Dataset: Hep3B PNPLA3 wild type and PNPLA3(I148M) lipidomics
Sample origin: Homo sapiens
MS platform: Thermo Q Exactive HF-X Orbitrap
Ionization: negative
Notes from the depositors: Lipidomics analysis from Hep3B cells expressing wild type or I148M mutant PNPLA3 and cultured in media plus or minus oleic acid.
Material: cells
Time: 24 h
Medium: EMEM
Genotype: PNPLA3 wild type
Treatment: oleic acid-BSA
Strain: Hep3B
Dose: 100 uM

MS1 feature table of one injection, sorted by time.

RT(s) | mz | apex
1300 | 444.891 | 4.9e4
1300 | 546.926 | 4.9e4
1300 | 672.860 | 4.2e4
1300 | 646.857 | 3.9e4
1300 | 735.582 | 1.9e5
1300 | 588.898 | 1.9e5
1300 | 538.960 | 1.2e5
1300 | 606.947 | 7.9e4
1300 | 724.873 | 5.1e4
1300 | 462.323 | 4.3e4
1300 | 728.603 | 3.9e4
1301 | 248.989 | 4.2e4
1301 | 624.868 | 3.9e4
1303 | 999.859 | 4.9e4
1305 | 404.929 | 7.2e4
1305 | 336.942 | 4.4e4
1307 | 317.951 | 7.2e4
1307 | 973.845 | 5.2e4
1308 | 332.922 | 1.3e5
1309 | 523.510 | 2.0e5
1309 | 485.000 | 1.7e5
1309 | 551.541 | 1.5e5
1309 | 677.682 | 1.3e5
1309 | 635.635 | 9.8e4
1309 | 733.745 | 9.4e4
1309 | 510.497 | 9.4e4
1309 | 559.440 | 7.2e4
1309 | 804.577 | 6.3e4
1309 | 539.505 | 5.5e4
1309 | 775.791 | 4.6e4
1309 | 789.807 | 4.5e4
1309 | 503.881 | 4.2e4
1309 | 615.503 | 4.0e4
1309 | 547.404 | 3.8e4
1309 | 767.750 | 3.7e4
1309 | 569.496 | 3.6e4
1309 | 565.557 | 1.5e5
1309 | 241.996 | 1.2e5
1309 | 579.572 | 1.0e5
1309 | 339.200 | 9.1e4
1309 | 719.729 | 8.2e4
1309 | 392.956 | 4.9e4
1309 | 390.881 | 3.9e4
1309 | 739.718 | 3.7e4
1309 | 512.879 | 3.6e4
1309 | 497.458 | 3.6e4
1310 | 482.466 | 1.3e5
1310 | 401.925 | 6.2e4
1310 | 587.472 | 5.7e4
1310 | 444.891 | 4.4e4
1310 | 541.465 | 4.0e4
1310 | 732.625 | 3.9e4
1310 | 555.480 | 3.8e4
1310 | 493.463 | 3.7e4
1311 | 311.169 | 1.9e5
1311 | 325.184 | 1.6e5
1311 | 593.588 | 1.2e5
1311 | 691.698 | 1.1e5
1311 | 705.713 | 1.1e5
1311 | 607.604 | 8.7e4
1311 | 524.513 | 8.4e4
1311 | 297.153 | 7.9e4
1311 | 333.938 | 7.7e4
1311 | 249.036 | 7.0e4
1311 | 218.878 | 6.8e4
1311 | 761.775 | 6.7e4
1311 | 486.997 | 6.6e4
1311 | 817.838 | 4.8e4
1311 | 460.944 | 4.6e4
1311 | 324.968 | 4.4e4
1311 | 623.599 | 4.1e4
1312 | 402.985 | 2.1e5
1312 | 455.411 | 9.3e4
1312 | 498.153 | 5.9e4
1312 | 734.748 | 5.2e4
1312 | 552.545 | 5.2e4
1312 | 242.995 | 4.6e4
1312 | 567.537 | 4.1e4
1312 | 464.955 | 3.7e4
1313 | 468.897 | 1.3e5
1313 | 582.881 | 6.3e4
1313 | 458.868 | 3.7e4
1314 | 470.972 | 1.6e5
1314 | 1013.877 | 8.9e4
1314 | 296.893 | 6.0e4
1314 | 556.881 | 4.1e4
1314 | 368.890 | 3.6e4
1315 | 374.907 | 1.6e5
1315 | 442.894 | 1.3e5
1315 | 359.071 | 7.4e4
1315 | 271.228 | 4.7e4
1316 | 247.819 | 8.2e4
1316 | 308.916 | 6.1e4
1316 | 266.932 | 4.7e4
1316 | 248.713 | 3.6e4
1316 | 204.970 | 1.3e5
1316 | 250.109 | 9.4e4
1316 | 430.069 | 7.3e4
1316 | 407.169 | 7.1e4
1318 | 504.937 | 3.3e5
1318 | 306.919 | 2.0e5
1318 | 536.884 | 1.9e5
1318 | 286.027 | 1.8e5
1318 | 367.961 | 6.6e4
1318 | 348.954 | 6.5e4
1318 | 581.138 | 4.3e4
1318 | 566.902 | 4.0e4
1318 | 248.948 | 1.5e5
1318 | 538.960 | 1.4e5
1318 | 265.951 | 4.3e4
1319 | 376.904 | 6.0e4
1320 | 410.951 | 7.5e4
1320 | 352.988 | 3.6e4
1321 | 274.977 | 2.1e5
1321 | 546.927 | 4.2e4
1321 | 528.931 | 3.7e4
1322 | 214.465 | 6.0e4
1322 | 273.981 | 5.9e4
1325 | 840.622 | 3.7e4
1328 | 248.972 | 2.9e5
1329 | 843.593 | 6.7e4
1329 | 1096.857 | 4.8e4
1329 | 770.574 | 4.3e4
1329 | 1018.840 | 3.8e4
1330 | 793.629 | 1.8e5
1331 | 860.591 | 9.8e4
1331 | 811.582 | 4.2e4
1332 | 839.619 | 4.4e4
1333 | 248.891 | 9.7e4
1334 | 249.036 | 9.4e4
1334 | 280.898 | 4.3e4
1334 | 803.823 | 4.2e4
1334 | 596.918 | 4.0e4
1334 | 624.869 | 3.7e4
1334 | 242.995 | 3.7e4
1335 | 241.996 | 9.8e4
1335 | 510.881 | 8.8e4
1335 | 606.947 | 8.7e4
1335 | 674.935 | 7.1e4
1335 | 469.913 | 5.9e4
1335 | 329.233 | 5.0e4
1335 | 636.638 | 4.3e4
1335 | 364.879 | 3.7e4
1335 | 203.929 | 3.6e4
1335 | 720.733 | 3.6e4
1336 | 747.761 | 7.1e4
1336 | 265.951 | 4.4e4
1336 | 458.868 | 3.9e4
1336 | 249.031 | 1.2e5
1336 | 295.951 | 4.2e4
1336 | 526.855 | 3.7e4
1336 | 537.901 | 3.7e4
1337 | 572.925 | 8.7e4
1337 | 640.912 | 5.3e4
1337 | 317.951 | 5.1e4
1337 | 762.779 | 4.7e4
1337 | 664.670 | 3.6e4
1337 | 657.889 | 3.6e4
1338 | 481.332 | 1.1e5
1338 | 645.151 | 4.8e4
1338 | 248.932 | 3.9e4
1340 | 227.092 | 5.3e4
1343 | 646.857 | 6.5e4
1343 | 247.820 | 6.2e4
1343 | 229.937 | 5.9e4
1343 | 714.845 | 4.8e4
1344 | 248.936 | 5.4e4
1344 | 248.889 | 1.2e5
1344 | 578.869 | 8.0e4
1344 | 229.906 | 5.1e4
1353 | 844.596 | 7.7e4
1356 | 795.636 | 3.6e4
1358 | 699.612 | 4.2e4
1358 | 812.586 | 4.0e4
1361 | 810.910 | 3.9e4
1361 | 713.538 | 3.5e4
1362 | 242.995 | 3.6e4
1364 | 326.188 | 4.2e4
1365 | 640.596 | 5.8e4
1365 | 801.845 | 3.8e4
1365 | 569.495 | 3.8e4
1366 | 229.144 | 4.3e4
1368 | 249.035 | 8.2e4
1368 | 299.980 | 3.5e4
1369 | 457.388 | 7.9e4
1376 | 541.464 | 5.2e4
1377 | 214.467 | 6.5e4
1380 | 473.282 | 5.0e4
1382 | 1044.857 | 3.5e4
1384 | 840.622 | 4.4e4
1387 | 609.559 | 1.3e5
1388 | 465.431 | 3.6e4
1391 | 825.633 | 3.6e4
1392 | 738.583 | 6.3e4
1392 | 571.476 | 4.7e4
1392 | 1079.858 | 4.2e4
1393 | 782.831 | 4.0e4
1393 | 297.059 | 3.9e4
1394 | 500.439 | 1.2e5
1394 | 703.591 | 6.5e4
1394 | 812.586 | 4.3e4
1394 | 764.608 | 4.1e4
1394 | 1018.841 | 3.7e4
1394 | 717.612 | 3.9e4
1396 | 844.596 | 9.7e4
1396 | 1008.901 | 3.9e4
1396 | 1013.878 | 3.9e4
1396 | 751.717 | 3.6e4
1396 | 713.538 | 3.5e4
1397 | 757.647 | 9.2e4
1398 | 727.601 | 1.1e5
1399 | 384.950 | 3.6e4
1400 | 747.617 | 3.3e5
1400 | 509.494 | 2.9e5
1400 | 713.620 | 1.8e5
1400 | 483.442 | 9.5e4
1400 | 249.031 | 7.6e4
1400 | 566.560 | 6.9e4
1400 | 610.562 | 6.5e4
1400 | 511.473 | 6.4e4
1400 | 761.605 | 6.0e4
1400 | 758.650 | 5.9e4
1400 | 531.409 | 5.9e4
1400 | 369.337 | 5.5e4
1400 | 486.997 | 4.6e4
1400 | 636.638 | 4.1e4
1400 | 317.951 | 3.7e4
1401 | 467.447 | 3.2e5
1401 | 499.436 | 3.1e5
1401 | 495.478 | 2.8e5
1401 | 425.400 | 2.4e5
1401 | 1028.869 | 2.3e5
1401 | 537.525 | 2.2e5
1401 | 397.369 | 1.7e5
1401 | 411.384 | 1.4e5
1401 | 710.650 | 1.4e5
1401 | 581.528 | 1.2e5
1401 | 241.996 | 1.0e5
1401 | 744.599 | 9.9e4
1401 | 249.034 | 8.5e4
1401 | 248.948 | 7.7e4
1401 | 685.589 | 7.2e4
1401 | 742.922 | 5.6e4
1401 | 383.353 | 5.4e4
1401 | 637.591 | 4.9e4
1401 | 659.454 | 4.7e4
1401 | 497.440 | 3.9e4
1401 | 469.426 | 3.9e4
1401 | 567.536 | 3.9e4
1401 | 242.995 | 3.8e4
1401 | 860.848 | 3.8e4
1401 | 595.568 | 3.6e4
1401 | 599.508 | 3.5e4
1402 | 453.431 | 3.2e5
1402 | 439.416 | 2.7e5
1402 | 286.027 | 1.1e5
1402 | 204.970 | 7.8e4
1402 | 274.088 | 4.0e4
1402 | 429.357 | 3.6e4
1403 | 513.452 | 1.2e5
1403 | 277.145 | 5.1e4
1403 | 803.822 | 4.2e4
1403 | 525.451 | 3.9e4
1403 | 297.162 | 3.9e4
1403 | 204.041 | 3.8e4
1403 | 380.961 | 3.6e4
1404 | 695.655 | 7.0e4
1404 | 569.495 | 4.2e4
1405 | 471.404 | 6.5e4
1406 | 701.584 | 3.0e5
1406 | 1012.874 | 7.4e4
1406 | 615.503 | 3.5e4
1406 | 513.433 | 5.0e4
1407 | 214.464 | 6.1e4
1409 | 426.404 | 6.6e4
1411 | 719.587 | 1.4e5
1411 | 1097.860 | 3.6e4
1413 | 743.595 | 1.8e5
1413 | 597.546 | 4.9e4
1413 | 543.445 | 3.7e4
1413 | 285.207 | 3.5e4
1414 | 773.642 | 6.1e4
1414 | 235.931 | 3.9e4
1416 | 688.957 | 3.8e4
1417 | 612.565 | 9.1e4
1417 | 711.654 | 4.4e4
1418 | 723.627 | 3.9e4
1418 | 599.508 | 3.6e4
1422 | 611.563 | 1.8e5
1424 | 204.041 | 3.6e4
1425 | 248.886 | 4.8e4
1425 | 699.612 | 4.0e4
1426 | 762.601 | 2.6e5
1426 | 696.658 | 4.2e4
1426 | 724.689 | 3.6e4
1429 | 249.030 | 4.5e4
1430 | 720.590 | 8.2e4
1430 | 795.635 | 4.5e4
1431 | 796.591 | 4.1e4
1431 | 243.160 | 3.6e4
1433 | 462.323 | 6.6e4
1435 | 840.622 | 6.3e4
1435 | 717.612 | 4.5e4
1437 | 732.625 | 6.4e4
1437 | 1007.897 | 6.2e4
1437 | 621.475 | 4.7e4
1437 | 265.148 | 4.4e4
1437 | 1097.860 | 3.9e4
1438 | 528.470 | 1.8e5
1439 | 569.515 | 7.2e4
1440 | 681.615 | 5.6e4
1441 | 248.886 | 4.8e4
1442 | 555.499 | 3.3e5
1442 | 726.645 | 2.9e5
1442 | 774.645 | 4.0e4
1442 | 250.109 | 3.8e4
1442 | 709.647 | 2.8e5
1442 | 728.603 | 6.3e4
1442 | 640.595 | 6.2e4
1442 | 622.623 | 4.1e4
1443 | 249.031 | 4.8e4
1443 | 553.502 | 3.9e4
1443 | 1013.878 | 3.7e4
1443 | 407.169 | 3.7e4
1444 | 485.420 | 1.1e5
1444 | 748.619 | 7.8e4
1445 | 471.387 | 4.4e4
1446 | 244.901 | 1.3e5
1449 | 721.586 | 5.9e4
1449 | 771.578 | 4.1e4
1452 | 639.594 | 1.3e5
1452 | 214.468 | 5.9e4
1454 | 777.634 | 1.2e5
1455 | 583.531 | 2.3e5
1455 | 811.582 | 9.4e4
1455 | 741.570 | 3.7e4
1456 | 1011.871 | 1.1e5
1456 | 727.648 | 9.1e4
1456 | 412.388 | 3.8e4
1457 | 541.485 | 1.0e5
1458 | 769.570 | 1.5e5
1458 | 312.172 | 3.8e4
1458 | 556.502 | 1.4e5
1458 | 667.625 | 8.8e4
1458 | 723.686 | 5.1e4
1458 | 249.035 | 5.0e4
1458 | 636.638 | 3.6e4
1460 | 214.464 | 6.8e4
1460 | 248.886 | 4.8e4
1462 | 743.633 | 4.9e4
1463 | 1027.866 | 3.1e5
1463 | 569.495 | 3.8e4
1464 | 214.468 | 5.8e4
1464 | 213.911 | 5.2e4
1465 | 716.616 | 4.9e4
1465 | 1079.859 | 4.7e4
1466 | 625.578 | 4.1e4
1467 | 815.604 | 1.7e5
1467 | 542.487 | 4.9e4
1468 | 763.605 | 1.3e5
1468 | 825.633 | 5.1e4
1468 | 527.451 | 3.7e4
1469 | 770.574 | 7.5e4
1472 | 794.633 | 1.6e5
1472 | 687.485 | 4.1e4
1474 | 627.539 | 3.7e4
1474 | 815.563 | 4.2e4
1476 | 685.506 | 6.3e4
1476 | 779.748 | 3.5e4
1478 | 525.471 | 5.2e4
1478 | 243.160 | 3.7e4
1480 | 793.629 | 3.1e5
1480 | 839.619 | 8.9e4
1480 | 781.608 | 6.1e4
1480 | 1044.857 | 4.1e4
1480 | 1080.860 | 4.1e4
1480 | 800.612 | 3.8e4
1481 | 657.475 | 7.6e4
1482 | 736.585 | 1.7e5
1482 | 841.627 | 4.9e4
1482 | 1017.836 | 6.3e4
1484 | 715.613 | 1.0e5
1484 | 1096.857 | 9.5e4
1484 | 699.611 | 3.7e4
1486 | 668.627 | 5.4e4
1487 | 214.463 | 6.3e4
1487 | 764.608 | 4.8e4
1487 | 830.592 | 3.7e4
1489 | 795.588 | 5.6e4
1490 | 1029.873 | 1.0e5
1490 | 735.582 | 3.1e5
1490 | 629.443 | 5.6e4
1490 | 677.544 | 5.3e4
1490 | 557.503 | 4.2e4
1490 | 782.611 | 4.1e4
1491 | 1095.853 | 1.3e5
1491 | 861.592 | 8.3e4
1491 | 742.632 | 6.6e4
1491 | 845.597 | 5.3e4
1493 | 249.031 | 5.0e4
